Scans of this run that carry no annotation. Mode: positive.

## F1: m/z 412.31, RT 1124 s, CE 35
strong (>30%): 283.24 353.25
medium (5-30%): 325.39
weak (<5%): 206.82 255.21 267.32

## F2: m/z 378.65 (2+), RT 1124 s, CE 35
strong (>30%): 369.73
medium (5-30%): 309.36 318.14
weak (<5%): 121.99 220.13 318.77 325.18 346.76 355.81 364.65 519.19 617.17 635.11

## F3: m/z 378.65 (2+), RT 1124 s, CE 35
strong (>30%): 369.83
medium (5-30%): 309.35 318.30
weak (<5%): 122.13 220.14 325.31 334.19 346.77 355.84 364.86 370.75 519.20 617.10 635.07 636.12

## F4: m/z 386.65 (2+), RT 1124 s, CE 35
strong (>30%): 377.64
weak (<5%): 220.17 326.14 334.11 363.75 372.79 535.22

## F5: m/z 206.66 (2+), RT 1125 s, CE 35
strong (>30%): 130.06 224.20
medium (5-30%): 126.18 131.06 173.20 225.31 240.19 341.34
weak (<5%): 72.08 127.10 241.27 283.24 342.36

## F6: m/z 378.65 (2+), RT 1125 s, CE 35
strong (>30%): 369.72
medium (5-30%): 309.26 318.18 355.77
weak (<5%): 220.16 318.79 325.14 334.11 346.80 364.59 480.25 519.15 617.23 635.14

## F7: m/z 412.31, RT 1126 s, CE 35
strong (>30%): 283.20 353.22
medium (5-30%): 325.28
weak (<5%): 206.77 255.29 394.01 402.95

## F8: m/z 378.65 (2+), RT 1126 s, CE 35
strong (>30%): 369.80
medium (5-30%): 309.34 318.16 318.79
weak (<5%): 121.97 220.16 346.92 355.81 364.72 370.70 519.17 617.24 635.12 636.28

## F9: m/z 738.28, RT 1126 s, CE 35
strong (>30%): 480.24 720.21
medium (5-30%): 501.20 571.38 572.26 617.25 676.30 710.38
weak (<5%): 261.16 452.24 454.31 573.29 575.35 589.12 601.27 616.60 675.65 692.21 694.34

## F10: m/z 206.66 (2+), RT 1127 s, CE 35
strong (>30%): 130.09 224.23
medium (5-30%): 126.16 131.07 173.26 225.19 240.21 341.25
weak (<5%): 72.15 127.18 132.03 188.23 226.30 241.28 283.17 325.40 342.31

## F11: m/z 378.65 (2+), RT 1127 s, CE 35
strong (>30%): 369.60
medium (5-30%): 309.32 318.29 370.24 635.21
weak (<5%): 122.13 220.12 334.11 346.61 355.68 364.84 519.21 617.15

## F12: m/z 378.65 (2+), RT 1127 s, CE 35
strong (>30%): 369.81
medium (5-30%): 309.35 318.32 355.94
weak (<5%): 121.99 220.24 334.22 346.81 364.79 370.73 519.18 617.11 635.19

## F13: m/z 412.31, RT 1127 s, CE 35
strong (>30%): 283.20 353.20
medium (5-30%): 325.33
weak (<5%): 206.83 255.25 393.98 402.84

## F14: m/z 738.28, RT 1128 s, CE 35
strong (>30%): 480.18 720.23
medium (5-30%): 501.26 572.19 601.17 617.15 676.31 710.32
weak (<5%): 261.11 452.32 454.24 571.21 573.28 589.32 632.29 635.28 692.08 694.40

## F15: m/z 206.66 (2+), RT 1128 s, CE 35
strong (>30%): 130.07 224.20
medium (5-30%): 126.12 131.03 173.15 225.24 240.26 341.23
weak (<5%): 72.13 127.20 132.14 188.14 241.24 283.20 342.27

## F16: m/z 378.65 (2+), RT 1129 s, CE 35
strong (>30%): 369.69
medium (5-30%): 309.27 318.23 364.80
weak (<5%): 121.96 220.12 325.24 334.12 346.79 355.64 364.13 519.30 617.15 635.11

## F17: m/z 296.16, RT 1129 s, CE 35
strong (>30%): 162.11
medium (5-30%): 278.12
weak (<5%): 147.16 163.21 174.17 204.21 230.17 234.18 260.18 296.26

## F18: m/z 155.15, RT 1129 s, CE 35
strong (>30%): 73.03
weak (<5%): 155.19

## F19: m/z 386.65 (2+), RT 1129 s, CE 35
strong (>30%): 377.67
weak (<5%): 220.12 334.24 363.70 372.67 535.25

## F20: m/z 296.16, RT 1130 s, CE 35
strong (>30%): 162.12
medium (5-30%): 163.12 278.22
weak (<5%): 136.07 147.17 174.10 204.19 230.15 234.17 260.17 279.13 296.22

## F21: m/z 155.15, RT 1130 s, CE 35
strong (>30%): 73.04
weak (<5%): 155.21

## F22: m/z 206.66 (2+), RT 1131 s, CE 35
strong (>30%): 130.03 224.18
medium (5-30%): 126.11 131.05 173.17 225.21 240.20 341.27
weak (<5%): 72.18 127.23 241.31 283.23

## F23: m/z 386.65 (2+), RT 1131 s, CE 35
strong (>30%): 377.72
weak (<5%): 363.67 372.63 535.20

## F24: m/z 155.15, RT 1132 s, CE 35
strong (>30%): 73.04
weak (<5%): 74.10 155.28

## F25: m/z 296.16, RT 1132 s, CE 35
strong (>30%): 162.14
medium (5-30%): 278.21
weak (<5%): 147.12 163.11 174.12 204.18 230.20 234.14 260.24 296.18

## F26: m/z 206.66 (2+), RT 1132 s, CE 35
strong (>30%): 130.05 224.21
medium (5-30%): 126.12 131.04 173.15 225.24 240.19 341.22
weak (<5%): 72.03 283.12 342.28

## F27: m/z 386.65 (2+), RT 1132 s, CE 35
strong (>30%): 377.70
weak (<5%): 326.16 363.76 372.67 535.17

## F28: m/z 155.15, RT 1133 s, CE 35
strong (>30%): 73.03
weak (<5%): 74.04 155.19

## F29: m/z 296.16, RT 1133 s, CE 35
strong (>30%): 162.08
medium (5-30%): 278.23
weak (<5%): 147.16 163.08 174.10 204.20 230.15 234.16 260.25 279.23 296.26

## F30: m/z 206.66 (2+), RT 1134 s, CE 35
strong (>30%): 130.04 224.23
medium (5-30%): 126.12 131.13 173.22 225.15 240.16 341.32
weak (<5%): 72.10 241.22 283.08

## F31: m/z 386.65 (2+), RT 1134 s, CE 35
strong (>30%): 377.70
weak (<5%): 220.18 326.27 363.75 535.23

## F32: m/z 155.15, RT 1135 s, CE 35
strong (>30%): 73.06
weak (<5%): 74.05 155.23

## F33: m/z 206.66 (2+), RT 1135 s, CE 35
strong (>30%): 130.06 224.22
medium (5-30%): 126.11 131.04 173.20 225.23 240.21 341.31
weak (<5%): 72.06 283.26 342.36

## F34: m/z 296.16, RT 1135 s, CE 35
strong (>30%): 162.07
medium (5-30%): 278.19
weak (<5%): 147.15 163.13 174.09 204.18 230.18 234.17 296.21

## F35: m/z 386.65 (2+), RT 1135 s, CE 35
strong (>30%): 377.65
weak (<5%): 220.10 326.36 363.76 372.74 535.18

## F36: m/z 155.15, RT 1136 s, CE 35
strong (>30%): 72.98
weak (<5%): 74.05 155.10

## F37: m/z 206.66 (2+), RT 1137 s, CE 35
strong (>30%): 130.02 224.19
medium (5-30%): 126.16 131.14 173.20 225.20 240.16 341.24
weak (<5%): 72.11 283.28 342.34

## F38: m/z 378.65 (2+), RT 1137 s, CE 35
strong (>30%): 369.77
medium (5-30%): 318.28
weak (<5%): 309.30 355.78 364.61

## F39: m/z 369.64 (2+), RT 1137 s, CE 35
strong (>30%): 301.24 360.83
medium (5-30%): 164.14 287.18 292.31 309.01 331.09 346.79 468.15 555.29
weak (<5%): 138.22 150.18 220.28 270.39 271.20 278.28 279.46 317.31 337.82 338.82 343.68 352.89 469.24 539.18 556.38 557.19 573.30 583.11

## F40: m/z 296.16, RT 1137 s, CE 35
strong (>30%): 162.12
medium (5-30%): 278.17
weak (<5%): 147.18 163.15 174.11 204.22 230.24 234.15 260.18 296.30

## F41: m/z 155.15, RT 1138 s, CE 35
strong (>30%): 73.08
weak (<5%): 74.11 155.29

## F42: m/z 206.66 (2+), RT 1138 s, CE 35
strong (>30%): 130.06 224.19
medium (5-30%): 126.11 131.09 173.26 225.20 240.18 341.28
weak (<5%): 72.06 283.35 342.23

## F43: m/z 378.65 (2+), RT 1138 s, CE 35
strong (>30%): 369.74
medium (5-30%): 318.32
weak (<5%): 309.16 355.72 364.77 519.20 635.17

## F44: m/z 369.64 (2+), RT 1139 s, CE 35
strong (>30%): 301.29 360.73
medium (5-30%): 150.17 164.09 271.23 287.34 292.36 309.07 331.07 346.84 361.38 468.18 555.35
weak (<5%): 122.09 138.19 220.14 278.31 279.30 284.24 317.39 321.80 338.85 343.87 352.82 556.36 573.28 583.20 589.31

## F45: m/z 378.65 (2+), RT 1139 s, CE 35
strong (>30%): 369.80
weak (<5%): 309.34 318.16 318.88 355.84 364.81 370.74 519.12 617.18

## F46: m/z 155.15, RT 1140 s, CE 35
strong (>30%): 73.03
weak (<5%): 74.08 155.17

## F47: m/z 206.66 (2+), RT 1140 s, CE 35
strong (>30%): 130.04 224.17
medium (5-30%): 126.16 131.09 173.16 225.27 240.19 341.29
weak (<5%): 72.12 283.23 342.32

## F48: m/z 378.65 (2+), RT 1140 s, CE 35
strong (>30%): 369.77
medium (5-30%): 318.24
weak (<5%): 309.34 355.91 364.79 519.17

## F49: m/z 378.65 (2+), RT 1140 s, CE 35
strong (>30%): 369.85
weak (<5%): 309.30 318.48 355.87 364.82 370.75

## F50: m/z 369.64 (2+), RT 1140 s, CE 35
strong (>30%): 301.12 360.82
medium (5-30%): 164.09 271.16 287.31 292.40 301.76 309.09 331.12 346.83 468.12 555.27
weak (<5%): 122.04 138.04 150.14 220.24 235.23 278.18 284.29 309.76 338.63 343.66 351.47 352.66 469.17 519.22 556.40 583.18

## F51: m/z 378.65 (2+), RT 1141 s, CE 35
strong (>30%): 369.66 370.36
medium (5-30%): 309.37 318.16
weak (<5%): 220.20 318.89 346.78 355.99 363.62 364.74 519.38 617.23

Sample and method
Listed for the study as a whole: Physcomitrium patens, blank sample
Acquired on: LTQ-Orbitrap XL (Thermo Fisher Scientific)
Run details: treatment: control; organism: Physcomitrium patens; strain: Gransden; tissue: gametophore
Dataset: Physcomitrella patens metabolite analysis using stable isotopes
